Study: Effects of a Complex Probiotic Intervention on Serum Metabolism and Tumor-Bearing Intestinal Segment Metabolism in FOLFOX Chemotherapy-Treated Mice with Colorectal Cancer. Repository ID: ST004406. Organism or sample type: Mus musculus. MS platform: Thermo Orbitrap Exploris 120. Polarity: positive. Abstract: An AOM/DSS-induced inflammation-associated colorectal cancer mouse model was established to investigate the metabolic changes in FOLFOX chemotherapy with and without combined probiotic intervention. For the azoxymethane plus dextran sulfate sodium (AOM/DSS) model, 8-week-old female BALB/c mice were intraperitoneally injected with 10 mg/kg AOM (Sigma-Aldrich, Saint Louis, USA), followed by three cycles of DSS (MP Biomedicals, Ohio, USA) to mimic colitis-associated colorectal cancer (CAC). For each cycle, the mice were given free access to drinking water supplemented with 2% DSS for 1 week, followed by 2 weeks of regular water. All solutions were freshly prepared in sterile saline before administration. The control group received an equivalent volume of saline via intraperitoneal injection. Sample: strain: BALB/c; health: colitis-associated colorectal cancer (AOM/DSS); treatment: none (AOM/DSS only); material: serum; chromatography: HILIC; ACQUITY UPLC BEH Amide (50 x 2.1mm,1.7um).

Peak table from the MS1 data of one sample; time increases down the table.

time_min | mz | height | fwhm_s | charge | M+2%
3.05 | 474.764 | 3.0e5 | 4 | - | -
3.05 | 429.870 | 2.7e5 | 3 | - | -
3.05 | 385.861 | 2.3e5 | 3 | - | -
3.05 | 572.741 | 2.0e5 | 4 | - | -
3.05 | 313.900 | 1.8e5 | 6 | - | -
3.05 | 296.927 | 1.6e5 | 6 | - | -
3.05 | 220.941 | 1.5e5 | 5 | - | -
3.05 | 512.719 | 1.2e5 | 5 | - | -
3.05 | 476.763 | 1.1e5 | 4 | - | -
3.05 | 574.719 | 1.0e5 | 5 | - | -
3.05 | 329.894 | 1.0e5 | 3 | - | -
3.05 | 98.926 | 9.5e4 | 5 | - | -
3.05 | 416.761 | 8.5e4 | 4 | - | -
3.05 | 114.893 | 8.3e4 | 5 | - | -
3.05 | 476.905 | 6.5e4 | 4 | - | -
3.06 | 314.787 | 1.9e6 | 6 | - | -
3.06 | 232.842 | 7.4e5 | 6 | - | -
3.06 | 316.785 | 7.0e5 | 6 | - | -
3.06 | 370.754 | 6.8e5 | 6 | - | -
3.06 | 414.744 | 2.6e5 | 6 | - | -
3.06 | 140.047 | 2.1e5 | 5 | - | -
3.06 | 676.653 | 1.7e5 | 3 | - | -
3.06 | 416.742 | 1.4e5 | 6 | - | -
3.06 | 189.967 | 1.3e5 | 5 | - | -
3.06 | 276.832 | 1.3e5 | 6 | - | -
3.06 | 318.783 | 1.2e5 | 6 | - | -
3.06 | 467.807 | 1.1e5 | 4 | - | -
3.06 | 674.674 | 9.7e4 | 6 | - | -
3.06 | 678.653 | 9.3e4 | 3 | - | -
3.06 | 432.841 | 8.7e4 | 4 | - | -
3.07 | 160.901 | 8.7e5 | 9 | - | -
3.07 | 452.700 | 2.2e5 | 6 | - | -
3.07 | 514.699 | 2.0e5 | 6 | - | -
3.07 | 576.698 | 2.0e5 | 3 | - | -
3.07 | 476.744 | 1.4e5 | 6 | - | -
3.07 | 184.133 | 1.4e5 | 3 | - | -
3.07 | 376.788 | 1.3e5 | 6 | - | -
3.07 | 638.699 | 1.2e5 | 3 | - | -
3.07 | 516.698 | 1.1e5 | 2 | - | -
3.07 | 578.697 | 9.6e4 | 4 | - | -
3.07 | 300.811 | 8.3e4 | 4 | - | -
3.07 | 334.864 | 7.2e4 | 4 | - | -
3.07 | 338.342 | 6.7e4 | 12 | - | -
3.09 | 102.091 | 2.0e6 | 9 | 1 | -
3.09 | 70.065 | 1.1e6 | 10 | 1 | -
3.09 | 298.813 | 3.1e5 | 8 | - | -
3.09 | 415.739 | 2.0e5 | 7 | - | -
3.09 | 354.780 | 1.6e5 | 4 | - | -
3.09 | 78.956 | 1.3e5 | 7 | - | -
3.09 | 216.868 | 1.3e5 | 5 | - | -
3.09 | 162.899 | 1.3e5 | 8 | - | -
3.09 | 145.108 | 1.0e5 | 9 | - | -
3.09 | 277.105 | 8.3e4 | 5 | - | -
3.09 | 321.131 | 7.9e4 | 4 | - | -
3.09 | 436.726 | 7.0e4 | 3 | - | -
3.09 | 133.079 | 6.0e4 | 12 | - | -
3.09 | 214.039 | 5.7e4 | 4 | - | -
3.09 | 233.079 | 5.7e4 | 5 | - | -
3.09 | 356.778 | 5.4e4 | 4 | - | -
3.10 | 174.124 | 8.2e5 | 5 | 1 | -
3.10 | 229.155 | 3.1e5 | 9 | 1 | -
3.10 | 98.071 | 2.2e5 | 9 | - | -
3.10 | 188.128 | 1.7e5 | 9 | - | -
3.10 | 123.055 | 1.1e5 | 3 | - | -
3.10 | 382.272 | 1.0e5 | 16 | - | -
3.10 | 87.067 | 6.1e4 | 7 | - | -
3.10 | 133.032 | 5.6e4 | 9 | - | -
3.11 | 141.066 | 1.4e6 | 6 | 1 | -
3.11 | 174.113 | 7.1e5 | 3 | - | -
3.11 | 119.118 | 1.5e5 | 11 | - | -
3.11 | 193.962 | 6.0e4 | 3 | - | -
3.11 | 117.102 | 5.3e4 | 12 | - | -
3.13 | 116.986 | 8.4e4 | 11 | - | -
3.13 | 200.997 | 7.7e4 | 12 | - | -
3.13 | 120.106 | 7.7e4 | 8 | - | -
3.13 | 158.129 | 6.8e4 | 9 | - | -
3.14 | 228.160 | 2.1e5 | 5 | - | -
3.14 | 110.071 | 1.2e5 | 8 | - | -
3.14 | 124.024 | 1.1e5 | 12 | - | -
3.14 | 89.035 | 1.1e5 | 9 | - | -
3.14 | 180.102 | 9.8e4 | 5 | - | -
3.14 | 445.184 | 8.5e4 | 9 | - | -
3.14 | 168.077 | 8.1e4 | 8 | - | -
3.14 | 95.060 | 7.7e4 | 7 | - | -
3.14 | 257.124 | 6.7e4 | 6 | - | -
3.14 | 158.973 | 6.1e4 | 12 | - | -
3.14 | 120.097 | 5.6e4 | 7 | - | -
3.14 | 152.022 | 5.5e4 | 11 | - | -
3.14 | 144.113 | 5.5e4 | 9 | - | -
3.15 | 111.055 | 1.2e6 | 8 | 1 | -
3.15 | 83.060 | 7.1e5 | 9 | 1 | -
3.15 | 131.118 | 1.9e5 | 5 | - | -
3.15 | 89.071 | 1.9e5 | 9 | - | -
3.15 | 142.086 | 1.6e5 | 9 | - | -
3.15 | 197.140 | 1.5e5 | 9 | - | -
3.15 | 229.037 | 1.3e5 | 9 | - | -
3.15 | 231.170 | 1.1e5 | 5 | - | -
3.15 | 225.207 | 9.8e4 | 12 | - | -
3.15 | 125.071 | 8.6e4 | 12 | - | -
3.15 | 266.151 | 7.2e4 | 9 | - | -
3.15 | 227.139 | 6.7e4 | 3 | - | -
3.15 | 185.092 | 5.5e4 | 11 | - | -
3.15 | 120.096 | 5.3e4 | 9 | - | -
3.17 | 162.113 | 1.8e6 | 3 | - | -
3.17 | 74.096 | 8.5e5 | 11 | 1 | -
3.17 | 245.150 | 5.5e5 | 3 | - | -
3.17 | 101.071 | 4.4e5 | 8 | - | -
3.17 | 274.274 | 3.3e5 | 12 | 1 | -
3.17 | 97.076 | 3.0e5 | 9 | - | -
3.17 | 173.071 | 2.7e5 | 9 | 1 | -
3.17 | 190.098 | 2.2e5 | 9 | - | -
3.17 | 99.092 | 2.2e5 | 9 | - | -
3.17 | 262.165 | 1.9e5 | 3 | - | -
3.17 | 126.055 | 1.4e5 | 12 | - | -
3.17 | 199.999 | 1.0e5 | 12 | - | -
3.17 | 87.055 | 9.6e4 | 8 | - | -
3.17 | 347.150 | 9.6e4 | 9 | - | -
3.17 | 179.118 | 9.4e4 | 9 | - | -
3.17 | 158.165 | 9.4e4 | 9 | - | -
3.17 | 199.180 | 8.8e4 | 13 | - | -
3.17 | 167.048 | 8.7e4 | 12 | - | -
3.17 | 216.134 | 8.5e4 | 9 | - | -
3.17 | 161.092 | 7.8e4 | 7 | - | -
3.17 | 363.145 | 7.6e4 | 7 | - | -
3.17 | 125.107 | 7.3e4 | 9 | - | -
3.17 | 128.082 | 7.0e4 | 9 | - | -
3.17 | 233.915 | 6.9e4 | 7 | - | -
3.17 | 85.029 | 6.6e4 | 3 | - | -
3.17 | 102.055 | 6.2e4 | 12 | - | -
3.17 | 139.123 | 6.0e4 | 12 | - | -
3.17 | 215.139 | 5.7e4 | 8 | - | -
3.17 | 171.076 | 5.7e4 | 8 | - | -
3.17 | 195.123 | 5.6e4 | 10 | - | -
3.18 | 133.061 | 2.6e6 | 2 | - | -
3.18 | 115.050 | 2.6e6 | 2 | - | -
3.18 | 204.133 | 1.4e6 | 5 | 1 | -
3.18 | 130.098 | 1.1e6 | 9 | 1 | -
3.18 | 90.055 | 1.0e6 | 3 | - | -
3.18 | 76.075 | 6.8e5 | 3 | - | -
3.18 | 127.098 | 5.6e5 | 8 | 1 | 20
3.18 | 144.982 | 4.0e5 | 10 | - | -
3.18 | 86.060 | 3.4e5 | 4 | - | -
3.18 | 189.160 | 2.7e5 | 9 | 1 | 11
3.18 | 147.076 | 2.6e5 | 4 | - | -
3.18 | 112.087 | 2.6e5 | 9 | - | -
3.18 | 155.043 | 2.4e5 | 2 | - | -
3.18 | 114.055 | 2.2e5 | 7 | - | -
3.18 | 202.119 | 1.8e5 | 8 | - | -
3.18 | 146.980 | 1.8e5 | 10 | - | -
3.18 | 185.032 | 1.6e5 | 4 | - | -
3.18 | 246.134 | 1.6e5 | 6 | - | -
3.18 | 75.055 | 1.6e5 | 7 | - | -
3.18 | 111.092 | 1.4e5 | 12 | - | -
3.18 | 108.056 | 1.3e5 | 8 | - | -
3.18 | 144.066 | 1.2e5 | 12 | - | -
3.18 | 116.082 | 1.2e5 | 6 | - | -
3.18 | 281.090 | 1.2e5 | 8 | - | -
3.18 | 165.066 | 1.1e5 | 6 | - | -
3.18 | 188.082 | 1.1e5 | 10 | - | -
3.18 | 140.118 | 1.0e5 | 9 | - | -
3.18 | 100.076 | 1.0e5 | 9 | - | -
3.18 | 106.086 | 9.8e4 | 7 | - | -
3.18 | 147.113 | 9.6e4 | 12 | - | -
3.18 | 152.071 | 9.6e4 | 7 | - | -
3.18 | 85.076 | 9.6e4 | 11 | - | -
3.18 | 129.066 | 9.3e4 | 8 | - | -
3.18 | 99.055 | 8.9e4 | 9 | - | -
3.18 | 139.062 | 8.8e4 | 6 | - | -
3.18 | 188.176 | 8.7e4 | 9 | - | -
3.18 | 122.081 | 8.6e4 | 10 | - | -
3.18 | 148.097 | 8.6e4 | 9 | - | -
3.18 | 446.136 | 8.3e4 | 8 | - | -
3.18 | 203.150 | 7.7e4 | 9 | - | -
3.18 | 308.197 | 7.3e4 | 3 | - | -
3.18 | 279.093 | 7.3e4 | 12 | - | -
3.18 | 97.040 | 6.8e4 | 8 | - | -
3.18 | 228.196 | 6.7e4 | 10 | - | -
3.18 | 304.061 | 6.6e4 | 8 | - | -
3.18 | 156.102 | 6.4e4 | 8 | - | -
3.18 | 100.112 | 6.2e4 | 12 | - | -
3.18 | 158.154 | 6.1e4 | 8 | - | -
3.18 | 137.107 | 6.1e4 | 7 | - | -
3.18 | 182.118 | 6.1e4 | 3 | - | -
3.18 | 136.062 | 6.1e4 | 12 | - | -
3.18 | 290.269 | 5.9e4 | 11 | - | -
3.18 | 202.180 | 5.8e4 | 9 | - | -
3.18 | 235.913 | 5.7e4 | 6 | - | -
3.18 | 154.061 | 5.4e4 | 9 | - | -
3.18 | 113.071 | 5.4e4 | 7 | - | -
3.18 | 132.066 | 5.4e4 | 4 | - | -
3.18 | 172.097 | 5.4e4 | 8 | - | -
3.19 | 218.139 | 1.1e6 | 3 | - | -
3.19 | 85.132 | 7.6e5 | 3 | - | -
3.19 | 127.050 | 5.6e5 | 3 | - | -
3.19 | 175.119 | 3.7e5 | 9 | 1 | -
3.19 | 176.128 | 1.9e5 | 3 | - | -
3.19 | 157.097 | 1.4e5 | 4 | - | -
3.19 | 153.088 | 1.4e5 | 6 | - | -
3.19 | 124.039 | 1.1e5 | 3 | - | -
3.19 | 160.097 | 9.6e4 | 8 | - | -
3.19 | 81.045 | 9.4e4 | 11 | - | -
3.19 | 156.077 | 6.9e4 | 10 | - | -
3.19 | 213.087 | 6.8e4 | 7 | - | -
3.19 | 163.050 | 6.2e4 | 8 | - | -
3.19 | 280.162 | 6.2e4 | 12 | - | -
3.19 | 166.051 | 5.5e4 | 12 | - | -
3.21 | 143.082 | 8.6e5 | 6 | - | -
3.21 | 214.144 | 1.0e5 | 4 | - | -
3.22 | 190.107 | 1.4e6 | 4 | 1 | -
3.22 | 114.032 | 3.8e5 | 4 | - | -
3.22 | 152.142 | 2.9e5 | 3 | - | -
3.22 | 179.024 | 8.1e4 | 3 | - | -
3.22 | 540.447 | 6.5e4 | 9 | - | -
3.22 | 174.128 | 6.4e4 | 12 | - | -
3.22 | 482.405 | 6.2e4 | 10 | - | -
3.22 | 184.045 | 6.1e4 | 11 | - | -
3.22 | 169.170 | 5.6e4 | 12 | - | -
3.22 | 584.473 | 5.6e4 | 10 | - | -
3.22 | 372.238 | 5.3e4 | 3 | - | -
3.23 | 77.079 | 2.0e6 | 4 | 1 | -
3.23 | 140.002 | 1.2e6 | 3 | 1 | -
3.23 | 83.120 | 3.2e5 | 4 | - | -
3.23 | 158.188 | 2.7e5 | 3 | - | -
3.23 | 161.198 | 2.3e5 | 4 | - | -
3.23 | 181.037 | 1.2e5 | 5 | - | -
3.23 | 85.127 | 1.2e5 | 2 | - | -
3.23 | 85.128 | 1.1e5 | 4 | - | -
3.23 | 205.086 | 8.0e4 | 12 | - | -
3.23 | 570.458 | 7.2e4 | 10 | 1 | -
3.23 | 232.009 | 6.5e4 | 4 | - | -
3.23 | 614.484 | 6.2e4 | 10 | - | -
3.24 | 166.086 | 9.9e5 | 3 | - | -
3.24 | 167.244 | 3.9e5 | 3 | - | -
3.24 | 85.136 | 3.1e5 | 4 | - | -
3.24 | 146.081 | 3.0e5 | 3 | - | -
3.24 | 85.135 | 2.7e5 | 3 | - | -
3.24 | 87.136 | 1.1e5 | 3 | - | -
3.24 | 684.203 | 1.1e5 | 12 | 1 | -
3.24 | 85.137 | 1.0e5 | 3 | - | -
3.24 | 526.431 | 7.7e4 | 10 | - | -
3.24 | 88.022 | 7.5e4 | 12 | - | -
3.26 | 117.066 | 7.0e5 | 2 | - | -
3.26 | 104.107 | 5.9e5 | 4 | - | -
3.26 | 196.097 | 4.0e5 | 2 | - | -
3.27 | 176.128 | 2.9e6 | 2 | - | -
3.27 | 144.927 | 7.0e5 | 2 | - | -
3.27 | 180.978 | 3.4e5 | 2 | - | -
3.28 | 98.058 | 1.8e6 | 2 | - | -
3.28 | 107.114 | 1.6e6 | 2 | - | -
3.28 | 344.984 | 7.2e5 | 12 | - | -
3.29 | 820.919 | 2.6e6 | 3 | - | -
3.29 | 861.921 | 2.4e6 | 2 | - | -
3.29 | 284.972 | 9.8e5 | 7 | - | -
3.29 | 448.978 | 8.3e5 | 5 | - | -
3.29 | 299.009 | 6.4e5 | 7 | - | -
3.29 | 271.973 | 6.3e5 | 8 | - | -
3.30 | 674.956 | 1.2e6 | 6 | - | -
3.30 | 106.996 | 1.0e6 | 9 | - | -
3.30 | 82.664 | 8.6e5 | 4 | - | -
3.30 | 146.019 | 7.2e5 | 5 | - | -
3.30 | 135.003 | 7.2e5 | 9 | - | -
3.30 | 789.991 | 6.9e5 | 3 | - | -
3.30 | 78.220 | 5.5e5 | 4 | - | -
3.31 | 1171.538 | 2.1e6 | 3 | 2 | -
3.31 | 1154.495 | 2.0e6 | 4 | - | -
3.31 | 85.889 | 1.3e6 | 4 | - | -
3.31 | 1043.971 | 9.2e5 | 5 | - | -
3.31 | 664.998 | 8.8e5 | 3 | - | -
3.31 | 707.987 | 8.1e5 | 3 | - | -
3.31 | 517.985 | 7.9e5 | 4 | - | -
3.31 | 871.995 | 6.6e5 | 3 | - | -
3.31 | 72.277 | 5.1e5 | 3 | - | -
3.33 | 1130.534 | 2.6e6 | 4 | 2 | -
3.33 | 111.892 | 2.4e6 | 3 | - | -
3.33 | 96.332 | 2.1e6 | 5 | - | -
3.33 | 72.222 | 1.9e6 | 4 | - | -
3.33 | 75.558 | 1.8e6 | 4 | - | -
3.33 | 76.777 | 1.8e6 | 4 | - | -
3.33 | 84.669 | 1.6e6 | 4 | - | -
3.33 | 105.443 | 1.5e6 | 5 | - | -
3.33 | 486.488 | 1.5e6 | 4 | - | -
3.33 | 81.333 | 1.4e6 | 4 | - | -
3.33 | 254.983 | 1.4e6 | 6 | - | -
3.33 | 582.995 | 1.2e6 | 5 | - | -
3.33 | 584.982 | 1.2e6 | 5 | - | -
3.33 | 89.114 | 1.2e6 | 3 | - | -
3.33 | 93.781 | 1.2e6 | 4 | - | -
3.33 | 90.445 | 1.1e6 | 3 | - | -
3.33 | 500.991 | 1.1e6 | 5 | - | -
3.33 | 597.511 | 1.1e6 | 3 | - | -
3.33 | 748.991 | 1.0e6 | 3 | - | -
3.33 | 666.985 | 1.0e6 | 3 | - | -
3.33 | 1124.681 | 9.8e5 | 3 | - | -
3.33 | 121.004 | 9.7e5 | 3 | - | -
3.33 | 747.001 | 9.5e5 | 4 | - | -
3.33 | 95.000 | 9.3e5 | 3 | - | -
3.33 | 543.982 | 8.5e5 | 3 | - | -
3.33 | 829.004 | 8.4e5 | 3 | - | -
3.33 | 104.986 | 7.4e5 | 7 | - | -
3.33 | 76.833 | 6.4e5 | 3 | - | -
3.33 | 911.007 | 6.4e5 | 3 | - | -
3.33 | 91.776 | 6.3e5 | 4 | - | -
3.33 | 87.332 | 5.9e5 | 3 | - | -
3.33 | 301.141 | 4.8e5 | 11 | - | -
3.33 | 96.443 | 4.6e5 | 3 | - | -
3.33 | 114.554 | 4.6e5 | 3 | - | -
3.34 | 1165.973 | 2.1e6 | 5 | - | -
3.34 | 418.988 | 1.0e6 | 6 | - | -
3.34 | 991.488 | 9.2e5 | 3 | - | -
3.34 | 228.022 | 4.9e5 | 5 | - | -
3.34 | 108.252 | 3.9e5 | 3 | - | -
3.35 | 516.986 | 2.9e6 | 7 | - | -
3.35 | 961.466 | 2.7e6 | 5 | - | -
3.35 | 1084.471 | 1.6e6 | 5 | 2 | -
3.35 | 824.970 | 1.3e6 | 7 | - | -
3.35 | 554.999 | 1.0e6 | 7 | - | -
3.35 | 73.553 | 8.4e5 | 5 | - | -
3.36 | 768.438 | 2.8e6 | 3 | - | -
3.36 | 742.967 | 2.8e6 | 7 | - | -
3.36 | 633.454 | 2.7e6 | 4 | 2 | -
3.36 | 850.442 | 2.5e6 | 3 | - | -
3.36 | 809.441 | 2.2e6 | 5 | - | -
3.36 | 104.997 | 1.9e6 | 8 | - | -
3.36 | 1107.930 | 1.9e6 | 3 | - | -
3.36 | 1177.953 | 1.5e6 | 3 | - | -
3.36 | 1055.450 | 1.4e6 | 5 | - | -
3.36 | 1148.929 | 9.9e5 | 5 | - | -
3.36 | 89.883 | 8.4e5 | 6 | - | -
3.36 | 1032.972 | 7.6e5 | 5 | - | -
3.36 | 128.948 | 6.5e5 | 5 | - | -
3.36 | 798.461 | 4.9e5 | 5 | - | -
3.37 | 943.924 | 3.0e6 | 3 | - | -
3.37 | 996.907 | 3.0e6 | 3 | - | -
3.37 | 984.926 | 2.9e6 | 3 | - | -
3.37 | 1078.909 | 2.8e6 | 3 | - | -
3.37 | 144.985 | 2.8e6 | 9 | - | -
3.37 | 540.947 | 2.7e6 | 5 | - | -
3.37 | 873.901 | 2.7e6 | 3 | 1 | -
3.37 | 686.436 | 2.6e6 | 3 | - | -
3.37 | 955.904 | 2.6e6 | 3 | 1 | -
3.37 | 551.451 | 2.6e6 | 3 | 2 | -
3.37 | 1025.926 | 2.5e6 | 3 | - | -
3.37 | 727.437 | 2.4e6 | 3 | 2 | -
3.37 | 645.434 | 2.3e6 | 3 | - | -
3.37 | 891.443 | 2.0e6 | 3 | 2 | -
3.37 | 780.419 | 1.9e6 | 3 | - | -
3.37 | 510.449 | 1.9e6 | 5 | 2 | -
3.37 | 458.945 | 1.7e6 | 5 | - | -
3.37 | 974.924 | 1.6e6 | 4 | - | -
3.37 | 862.422 | 1.6e6 | 3 | - | -
3.37 | 903.423 | 1.6e6 | 3 | - | -
3.37 | 944.425 | 1.6e6 | 4 | - | -
3.37 | 1160.912 | 1.5e6 | 3 | - | -
3.37 | 698.416 | 1.5e6 | 3 | - | -
3.37 | 604.433 | 1.4e6 | 3 | 2 | -
3.37 | 563.431 | 1.2e6 | 3 | - | -
3.37 | 952.941 | 1.1e6 | 3 | - | -
3.37 | 71.660 | 1.0e6 | 5 | - | -
3.37 | 870.940 | 9.8e5 | 3 | - | -
3.37 | 80.771 | 9.5e5 | 3 | - | -
3.37 | 906.973 | 9.5e5 | 6 | - | -
3.37 | 657.415 | 9.1e5 | 3 | - | -
3.37 | 518.966 | 7.9e5 | 8 | - | -
3.38 | 492.907 | 3.0e6 | 3 | - | -
3.38 | 728.912 | 2.8e6 | 4 | 1 | -
3.38 | 627.892 | 2.6e6 | 3 | 1 | -
3.38 | 646.911 | 2.4e6 | 4 | - | -
3.38 | 885.882 | 2.2e6 | 3 | - | -
3.38 | 803.879 | 2.1e6 | 3 | - | -
3.38 | 684.925 | 2.0e6 | 4 | - | -
3.38 | 844.880 | 2.0e6 | 3 | - | -
3.38 | 680.874 | 1.9e6 | 3 | - | -
3.38 | 774.858 | 1.8e6 | 3 | - | -
3.38 | 733.856 | 1.8e6 | 3 | - | -
3.38 | 856.861 | 1.7e6 | 3 | - | -
3.38 | 926.883 | 1.6e6 | 3 | - | -
3.38 | 739.418 | 1.5e6 | 3 | - | -
3.38 | 762.878 | 1.4e6 | 3 | - | -
3.38 | 766.929 | 1.3e6 | 3 | - | -
3.38 | 938.864 | 1.3e6 | 3 | - | -
3.38 | 833.401 | 1.2e6 | 3 | 2 | -
3.38 | 812.895 | 1.1e6 | 3 | - | -
3.38 | 892.921 | 1.1e6 | 3 | - | -
3.38 | 564.909 | 1.1e6 | 4 | - | -
3.38 | 376.942 | 1.1e6 | 5 | - | -
3.38 | 834.876 | 1.1e6 | 3 | - | -
3.38 | 481.428 | 1.0e6 | 3 | - | -
3.38 | 788.934 | 9.9e5 | 3 | - | -
3.38 | 616.413 | 9.8e5 | 3 | - | -
3.38 | 894.900 | 9.3e5 | 3 | - | -
3.38 | 706.930 | 9.2e5 | 3 | - | -
3.38 | 624.929 | 8.5e5 | 5 | - | -
3.38 | 976.903 | 7.9e5 | 3 | - | -
3.38 | 898.860 | 6.9e5 | 3 | - | -
3.38 | 575.412 | 6.5e5 | 3 | - | -
3.38 | 542.927 | 5.6e5 | 4 | - | -
3.39 | 321.986 | 2.7e6 | 3 | - | -
3.39 | 462.031 | 2.4e6 | 3 | - | -
3.39 | 545.889 | 2.2e6 | 3 | - | -
3.39 | 692.855 | 2.0e6 | 3 | - | -
